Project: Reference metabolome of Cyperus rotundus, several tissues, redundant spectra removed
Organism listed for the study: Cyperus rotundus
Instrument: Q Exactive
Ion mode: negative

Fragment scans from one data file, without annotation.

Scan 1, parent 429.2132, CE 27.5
m/z (Th)	Intensity
59.0125	1000
71.0125	72
73.0284	29
89.0233	26
101.0231	38
113.0235	27
135.0264	91
179.0166	53
207.1393	20

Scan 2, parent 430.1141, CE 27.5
m/z (Th)	Intensity
59.0124	106
61.9870	272
69.9838	118
78.9576	36
83.8839	28
133.0286	179
135.0440	47
152.9948	48
161.0235	33
162.0887	27
185.8566	26
236.0376	30
311.0565	97
323.0558	71
367.1183	1000
368.1226	146
393.4015	28

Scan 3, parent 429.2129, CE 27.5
m/z (Th)	Intensity
59.0125	1000
71.0125	322
73.0283	39
83.0127	33
85.0281	113
87.0075	33
89.0232	271
99.0440	36
101.0232	170
113.0234	128
119.0338	112
135.0443	28
161.0238	50
161.0449	28
161.1329	85
205.1227	186
249.1129	321
250.1168	35

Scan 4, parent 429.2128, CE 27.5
m/z (Th)	Intensity
57.0332	57
59.0125	1000
71.0125	150
73.0282	28
85.0282	49
89.0231	118
101.0232	91
113.0234	74
119.0338	41
161.0447	73
161.1322	29
192.1153	28
205.1226	105
207.1384	247
208.1428	20
235.0978	29
249.1130	114
319.0835	20

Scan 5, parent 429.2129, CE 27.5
m/z (Th)	Intensity
59.0125	1000
71.0126	120
85.0281	27
89.0231	118
101.0232	58
113.0232	59
119.0340	49
136.0157	24
137.0234	43
161.0445	23
179.0551	26
223.0971	54
267.0894	37

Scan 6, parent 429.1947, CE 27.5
m/z (Th)	Intensity
99.9246	50
100.9323	24
115.9196	1000
116.9197	51
116.9275	57
172.9539	64
429.1953	37

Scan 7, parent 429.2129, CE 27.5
m/z (Th)	Intensity
57.0333	24
59.0125	1000
71.0125	153
73.0283	42
85.0282	73
89.0230	41
101.0231	75
113.0232	74
161.0446	83
207.1392	31
225.0558	22
343.2506	37
429.2084	40

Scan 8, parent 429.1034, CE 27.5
m/z (Th)	Intensity
59.0124	133
71.0125	183
72.9919	32
75.0074	88
85.0282	201
87.0075	290
89.0231	65
95.0126	36
99.0077	51
113.0233	259
133.0284	67
135.0441	171
161.0236	242
179.0341	96
249.0619	59
267.0721	1000
268.0756	59
429.1035	368

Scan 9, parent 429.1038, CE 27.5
m/z (Th)	Intensity
59.0125	126
71.0126	207
75.0075	126
85.0282	231
87.0076	84
89.0232	79
95.0126	54
99.0076	78
103.0026	39
113.0233	473
133.0286	60
135.0441	230
161.0236	347
179.0342	151
249.0614	83
267.0721	1000
268.0753	59
429.1037	315

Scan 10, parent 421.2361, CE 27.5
m/z (Th)	Intensity
78.9577	295
110.9841	495
152.9948	42
185.0212	1000
186.0248	21
253.2169	257
254.2207	27
421.2326	24

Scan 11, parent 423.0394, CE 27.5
m/z (Th)	Intensity
57.0332	132
125.0234	597
153.0005	182
165.0184	107
173.0233	103
180.9958	351
195.0655	160
197.0444	111
207.0116	360
208.9907	675
231.0113	262
249.0225	297
273.0216	205
283.0247	444
285.0403	507
317.0122	1000
405.0284	892
406.0320	132

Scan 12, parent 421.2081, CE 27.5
m/z (Th)	Intensity
59.0125	1000
71.0126	52
73.0282	23
85.0284	22
89.0232	43
101.0232	43
113.0232	28
151.0028	23
301.1664	32
319.1765	122
333.0072	31
361.1868	91

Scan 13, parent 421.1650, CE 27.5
m/z (Th)	Intensity
57.0332	68
58.0284	55
59.0126	94
70.0285	127
71.0489	165
85.0281	48
87.0550	81
99.0438	69
116.0705	27
130.0321	91
135.0441	25
146.0814	893
147.0590	40
147.0850	34
217.1190	257
277.1226	1000
278.1240	53
377.1826	21

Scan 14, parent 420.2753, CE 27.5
m/z (Th)	Intensity
121.0284	1000
122.0318	35
420.2753	518

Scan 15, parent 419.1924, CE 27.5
m/z (Th)	Intensity
59.0125	1000
71.0125	130
73.0281	20
85.0283	62
89.0232	86
101.0233	87
113.0233	60
119.0336	31
143.0448	28
161.0445	88
179.0554	29
359.1708	188
360.1732	22

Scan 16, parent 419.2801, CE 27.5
m/z (Th)	Intensity
59.0125	21
78.9575	15
117.0334	283
118.0364	14
119.0491	347
120.0526	12
121.0285	114
123.0440	44
133.0283	31
145.0286	536
146.0320	33
162.0308	35
163.0392	158
164.0424	13
419.2805	1000

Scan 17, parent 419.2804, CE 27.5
m/z (Th)	Intensity
117.0335	311
119.0492	421
120.0526	22
121.0284	131
123.0441	38
133.0285	28
145.0285	607
146.0319	29
162.0312	39
163.0392	162
419.2802	1000

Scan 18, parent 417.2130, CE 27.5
m/z (Th)	Intensity
59.0125	1000

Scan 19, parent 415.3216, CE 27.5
m/z (Th)	Intensity
59.0125	7
69.5168	19
98.1985	10
99.0440	10
415.3216	1000

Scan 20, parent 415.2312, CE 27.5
m/z (Th)	Intensity
59.0125	24
74.9896	70
77.0054	864
99.0440	27
147.0808	38
163.1120	26
187.1121	24
289.2166	27
337.2171	1000
338.2202	137
371.2586	26
415.2313	127

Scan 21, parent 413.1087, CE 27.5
m/z (Th)	Intensity
59.0125	146
71.0125	236
72.9917	53
75.0075	177
85.0282	282
87.0075	91
89.0231	78
95.0126	51
99.0076	129
113.0233	382
117.0336	38
119.0492	470
145.0285	206
163.0391	442
249.0612	231
267.0720	1000
268.0753	81
413.1089	363

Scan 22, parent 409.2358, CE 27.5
m/z (Th)	Intensity
78.9577	688
96.9684	51
152.9949	1000
171.0056	27
255.2323	21
409.2357	133

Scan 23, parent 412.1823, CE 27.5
m/z (Th)	Intensity
59.0125	67
61.9870	1000
71.0124	26
128.0345	24
187.1331	46
349.1864	173

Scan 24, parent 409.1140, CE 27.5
m/z (Th)	Intensity
59.0125	57
65.0019	36
69.0332	1000
71.0125	35
72.9918	43
78.9578	32
85.0283	35
96.9589	37
97.0283	223
99.0075	254
133.0648	62
141.0188	74
185.0083	651
203.0193	52
219.0656	223
243.0653	49
329.0667	32
409.1124	86

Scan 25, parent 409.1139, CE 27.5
m/z (Th)	Intensity
55.0175	38
59.0125	219
69.0332	1000
71.0126	32
85.0282	20
96.9588	100
97.0283	221
99.0076	232
125.0234	20
141.0184	64
185.0083	459
203.0188	74
329.1027	65
409.1143	25

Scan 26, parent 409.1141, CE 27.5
m/z (Th)	Intensity
55.0176	37
59.0125	290
69.0332	1000
70.0366	20
71.0126	39
72.9918	23
85.0283	29
95.0128	28
96.9589	108
97.0283	217
99.0076	251
119.0493	22
141.0183	58
185.0084	416
203.0192	58
307.1768	27
329.1024	58

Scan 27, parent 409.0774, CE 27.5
m/z (Th)	Intensity
55.0175	54
69.0332	1000
70.0367	20
79.0177	25
95.0126	25
97.0283	172
99.0075	263
141.0183	80
149.0236	32
164.0467	22
185.0083	252
223.0605	39

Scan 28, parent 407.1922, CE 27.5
m/z (Th)	Intensity
59.0125	1000

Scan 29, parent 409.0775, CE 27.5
m/z (Th)	Intensity
59.0124	60
69.0333	524
85.0281	122
97.0282	360
99.0078	105
111.0073	55
121.0286	151
123.0076	63
141.0185	431
147.0444	58
149.0235	1000
164.0468	440
185.0082	175
191.0551	72
193.0142	65
208.0376	104
223.0606	747
224.0641	70

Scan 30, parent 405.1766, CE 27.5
m/z (Th)	Intensity
59.0125	260
71.0125	141
73.0281	36
85.0282	38
89.0232	141
101.0233	66
113.0232	43
119.0340	54
163.1121	32
181.1227	205
225.1128	1000
226.1162	81
405.1765	313

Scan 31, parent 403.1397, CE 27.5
m/z (Th)	Intensity
59.0125	74
61.9870	172
109.0283	157
123.0079	57
125.0233	766
137.0234	258
139.0390	204
164.0103	62
165.0185	206
167.0340	209
179.0342	187
179.0702	52
219.0656	173
221.0452	100
305.0665	1000
306.0704	80
359.1135	167
403.1402	461

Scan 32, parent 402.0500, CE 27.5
m/z (Th)	Intensity
59.0125	478
71.0125	306
72.9919	41
85.0282	118
89.0232	337
101.0232	225
109.0281	56
113.0233	174
116.0494	215
119.0336	138
153.0183	134
160.0394	415
202.0499	246
232.0618	47
262.0715	251
322.0932	547
323.0953	65
402.0494	1000

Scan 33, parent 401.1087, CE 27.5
m/z (Th)	Intensity
59.0125	133
71.0125	152
72.9917	39
75.0075	162
85.0282	189
87.0074	71
89.0233	39
95.0123	37
99.0075	97
107.0492	97
113.0234	254
123.0438	42
133.0283	81
151.0392	183
175.0238	33
249.0615	298
267.0722	537
401.1087	1000

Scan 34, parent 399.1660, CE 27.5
m/z (Th)	Intensity
59.0125	1000
60.0158	20
71.0125	23
85.0282	39
261.0772	28
279.0872	31

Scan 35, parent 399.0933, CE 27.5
m/z (Th)	Intensity
55.0175	57
57.0332	173
59.0125	55
71.0125	113
75.0075	36
83.0126	121
85.0282	1000
93.0334	59
101.0231	88
111.0077	401
129.0183	343
134.0365	172
173.0448	114
174.0482	51
175.0495	64
193.0503	84
205.0348	351
223.0455	955

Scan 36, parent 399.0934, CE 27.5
m/z (Th)	Intensity
55.0176	43
57.0333	205
71.0124	76
73.0282	30
83.0125	106
84.0205	22
85.0282	1000
86.0316	23
101.0234	48
111.0077	281
129.0183	394
134.0363	191
161.0446	24
193.0500	126
205.0348	212
223.0453	173

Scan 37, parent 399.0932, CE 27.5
m/z (Th)	Intensity
55.0175	29
57.0332	146
59.0125	43
61.9870	35
71.0126	76
72.9917	23
75.0074	30
83.0126	89
84.0204	23
85.0282	801
101.0232	61
111.0077	303
129.0183	333
134.0363	99
193.0500	65
205.0348	331
223.0454	1000
224.0487	37

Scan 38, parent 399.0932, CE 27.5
m/z (Th)	Intensity
55.0175	37
57.0332	154
70.1034	39
71.0125	70
73.0281	26
83.0126	104
84.0204	25
85.0282	1000
86.0320	21
101.0232	65
111.0077	285
129.0183	378
134.0363	111
193.0496	75
205.0348	226
223.0454	245
399.0920	26

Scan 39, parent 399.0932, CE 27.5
m/z (Th)	Intensity
55.0175	53
57.0332	187
71.0125	72
73.0282	24
83.0126	114
84.0205	28
85.0282	1000
86.0313	20
101.0230	50
111.0076	285
129.0183	421
134.0363	129
161.0444	29
193.0497	70
205.0347	254
223.0454	222

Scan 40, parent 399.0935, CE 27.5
m/z (Th)	Intensity
59.0124	509
71.0125	673
83.0125	395
85.0282	1000
89.0230	241
96.9588	190
101.0232	287
111.0076	280
129.0184	413
134.0363	774
143.0339	231
161.0443	216
173.0083	444
175.0389	193
191.0190	347
193.0499	776
223.0455	245
251.1132	841

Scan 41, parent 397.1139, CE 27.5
m/z (Th)	Intensity
67.0176	57
71.0125	35
93.0333	308
111.0440	44
121.0283	26
137.0233	44
149.0235	186
155.0340	48
164.0470	96
173.0447	1000
174.0482	43
223.0607	141

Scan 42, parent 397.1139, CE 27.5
m/z (Th)	Intensity
59.0125	21
67.0176	55
71.0125	41
85.0281	23
93.0334	286
111.0440	54
121.0284	26
137.0235	46
149.0235	179
155.0341	43
164.0470	129
173.0447	1000
174.0482	41
191.0554	38
223.0607	146

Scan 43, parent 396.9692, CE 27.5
m/z (Th)	Intensity
63.0227	23
65.0019	84
71.0125	33
83.0125	38
85.0281	21
107.0127	122
113.0233	36
151.0027	299
165.0006	172
255.0292	38
257.0449	43
283.0246	28
284.0324	41
317.0122	1000
318.0158	96
396.9687	29

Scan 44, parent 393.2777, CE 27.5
m/z (Th)	Intensity
54.9552	787
98.0129	974
115.0584	974
131.8394	998
206.1637	1000
233.8206	966
245.7977	966

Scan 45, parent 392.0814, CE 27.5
m/z (Th)	Intensity
59.0125	140
69.0333	53
71.0126	33
79.9561	46
134.0363	38
135.0441	153
147.0441	24
148.0520	586
149.0554	47
176.0345	54
177.0419	26
178.0502	372
185.0088	23
190.0502	151
297.1007	170
312.1242	1000
313.1274	96
392.0811	432

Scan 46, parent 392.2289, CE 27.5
m/z (Th)	Intensity
54.9634	37
59.0125	222
61.9870	1000
70.9279	102
78.9578	52
119.0490	51
176.0919	41

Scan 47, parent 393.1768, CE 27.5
m/z (Th)	Intensity
59.0125	179
71.0125	144
72.9916	45
75.0074	167
85.0283	181
87.0073	65
89.0230	34
95.0125	48
96.9591	63
99.0075	98
113.0233	245
143.1068	1000
144.1099	44
175.0235	32
231.0494	33
249.0612	192
267.0719	38
393.1763	735

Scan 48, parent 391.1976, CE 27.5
m/z (Th)	Intensity
59.0125	1000
71.0125	192
73.0282	84
83.0128	32
85.0282	53
89.0231	87
101.0232	122
113.0233	103
119.0340	30
161.0447	58
187.1330	74
331.1758	46
349.1867	94

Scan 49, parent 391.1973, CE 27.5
m/z (Th)	Intensity
59.0125	1000

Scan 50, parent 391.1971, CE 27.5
m/z (Th)	Intensity
59.0125	1000
71.0125	46
89.0232	51
101.0232	29
113.0235	27
119.0338	33

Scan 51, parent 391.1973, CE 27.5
m/z (Th)	Intensity
59.0125	1000
96.9590	25

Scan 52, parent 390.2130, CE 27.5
m/z (Th)	Intensity
59.0125	297
61.9870	1000
71.0125	44
78.9578	26
80.9640	38
130.9521	29
161.9467	26
183.2040	29
349.1837	27

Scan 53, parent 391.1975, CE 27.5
m/z (Th)	Intensity
59.0125	1000
71.0125	395
73.0282	130
83.0125	49
85.0282	131
87.0075	110
89.0232	110
99.0074	37
101.0232	253
113.0233	137
119.0338	48
141.0911	260
143.1071	33
161.0447	153
331.1765	66
331.2471	31
349.1865	293
350.1882	34

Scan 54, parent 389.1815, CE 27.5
m/z (Th)	Intensity
59.0125	1000
71.0125	27
201.1130	29
371.2427	21
374.0793	23

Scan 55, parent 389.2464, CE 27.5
m/z (Th)	Intensity
56.9868	228
59.0124	1000
98.0702	237
115.0165	266
133.1057	273
140.0183	296
339.3051	262

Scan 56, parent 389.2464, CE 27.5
m/z (Th)	Intensity
59.0125	1000
82.8997	523
94.9788	528
313.7913	606

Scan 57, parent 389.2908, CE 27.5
m/z (Th)	Intensity
51.6015	68
55.9483	59
56.5507	59
59.0125	1000
71.5255	67
132.3891	57

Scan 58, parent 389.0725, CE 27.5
m/z (Th)	Intensity
55.0175	23
57.0332	119
59.0125	63
71.0125	37
72.9917	24
83.0127	25
84.0202	24
85.0282	1000
86.0315	20
103.0023	20
111.0076	44
121.0285	23
129.0182	105
147.0289	156
191.0189	259
197.0450	32
209.0295	129
389.0705	27

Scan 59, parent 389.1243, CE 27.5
m/z (Th)	Intensity
59.0125	169
71.0126	61
73.0283	45
101.0231	50
117.0335	342
119.0492	905
137.0234	58
145.0285	1000
146.0320	45
163.0392	950
164.0425	63
177.0181	67
179.0342	50
183.0653	50
225.0760	56
327.1241	107
371.1125	96
389.1244	167

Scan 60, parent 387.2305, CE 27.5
m/z (Th)	Intensity
55.9812	537
59.0123	1000
88.0255	600
115.9663	624
141.0542	634

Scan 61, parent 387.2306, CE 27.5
m/z (Th)	Intensity
203.7830	764
220.2344	1000
305.8495	974
325.8542	940
346.8431	861

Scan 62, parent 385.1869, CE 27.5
m/z (Th)	Intensity
57.0332	111
59.0125	1000
71.0125	427
85.0282	303
87.0074	49
89.0231	446
99.0440	50
101.0232	257
113.0234	177
119.0339	221
135.0443	47
161.0447	50
165.0912	398
179.0553	49
181.0501	111
187.1118	47
191.0183	54
313.0349	63

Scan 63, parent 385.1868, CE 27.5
m/z (Th)	Intensity
57.0332	188
59.0125	1000
71.0125	843
73.0283	79
85.0282	343
87.0076	103
89.0232	939
99.0438	73
101.0232	503
113.0233	347
119.0339	409
161.0447	107
165.0912	866
179.0556	81
181.0861	79
187.1123	124
223.0453	240
385.1879	98

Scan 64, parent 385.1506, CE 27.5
m/z (Th)	Intensity
59.0125	1000
85.0283	28
313.0363	29

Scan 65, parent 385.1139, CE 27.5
m/z (Th)	Intensity
59.0125	147
71.0125	236
72.9918	40
75.0074	124
85.0282	313
87.0074	85
89.0232	60
91.0541	47
95.0127	47
99.0075	69
113.0233	281
117.0335	47
135.0439	38
181.0862	39
249.0613	87
267.0719	1000
268.0753	51
385.1133	161

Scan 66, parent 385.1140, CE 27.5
m/z (Th)	Intensity
59.0124	137
71.0126	169
75.0075	118
85.0282	177
87.0075	67
89.0232	67
91.0541	124
95.0127	49
99.0076	92
113.0233	307
121.0282	49
135.0446	113
231.0510	33
249.0614	422
250.0651	35
267.0720	1000
268.0754	61
385.1140	368

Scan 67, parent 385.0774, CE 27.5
m/z (Th)	Intensity
55.0176	28
57.0332	164
59.0125	77
71.0125	68
72.9918	25
75.0073	20
83.0126	40
84.0205	31
85.0282	1000
86.0314	30
111.0077	66
129.0184	104
134.0365	47
147.0289	117
191.0189	278
205.0346	31
209.0296	175
223.0454	131

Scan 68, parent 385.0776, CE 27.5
m/z (Th)	Intensity
55.0175	22
57.0332	105
59.0125	48
71.0120	36
83.0126	23
84.0204	20
85.0282	1000
86.0316	29
111.0077	42
129.0184	120
147.0290	184
173.0085	24
191.0190	382
193.0503	20
209.0297	157
223.0453	38

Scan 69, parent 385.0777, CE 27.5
m/z (Th)	Intensity
57.0333	138
59.0125	95
71.0125	100
72.9917	30
75.0076	34
83.0126	45
84.0204	35
85.0282	1000
89.0232	27
103.0026	25
111.0079	71
129.0183	95
133.0130	29
134.0362	46
147.0290	103
191.0190	304
209.0297	514
223.0455	79

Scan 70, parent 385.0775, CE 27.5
m/z (Th)	Intensity
55.0176	38
57.0332	200
59.0124	80
71.0125	90
75.0074	36
83.0126	76
84.0203	43
85.0282	1000
101.0231	41
111.0075	227
129.0186	171
134.0366	38
147.0291	85
191.0190	198
191.0554	49
205.0346	253
209.0295	123
223.0453	778

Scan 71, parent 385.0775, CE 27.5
m/z (Th)	Intensity
57.0332	144
59.0125	71
71.0125	50
72.9918	24
75.0074	26
83.0125	34
84.0205	28
85.0282	1000
96.9591	33
101.0232	39
111.0076	106
129.0182	129
134.0363	27
147.0290	99
191.0190	203
205.0350	103
209.0295	72
223.0453	378

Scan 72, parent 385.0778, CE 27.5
m/z (Th)	Intensity
57.0333	125
59.0125	72
70.0667	34
71.0125	45
75.0076	20
83.0126	27
84.0204	30
85.0283	1000
86.0315	23
103.0023	22
111.0079	49
129.0183	84
134.0364	34
147.0291	124
191.0189	274
209.0293	137

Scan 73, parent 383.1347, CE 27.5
m/z (Th)	Intensity
59.0125	1000
71.0124	34
85.0284	21
119.0492	320

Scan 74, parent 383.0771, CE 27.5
m/z (Th)	Intensity
59.0126	100
71.0125	75
89.0231	48
109.0282	56
121.0284	1000
122.0317	42
191.0343	88
205.0861	48
225.0553	69
255.0661	76
283.0612	42
295.0607	110
311.0922	158
313.0715	275
339.0874	160
355.1179	48
365.1033	66
383.0748	220
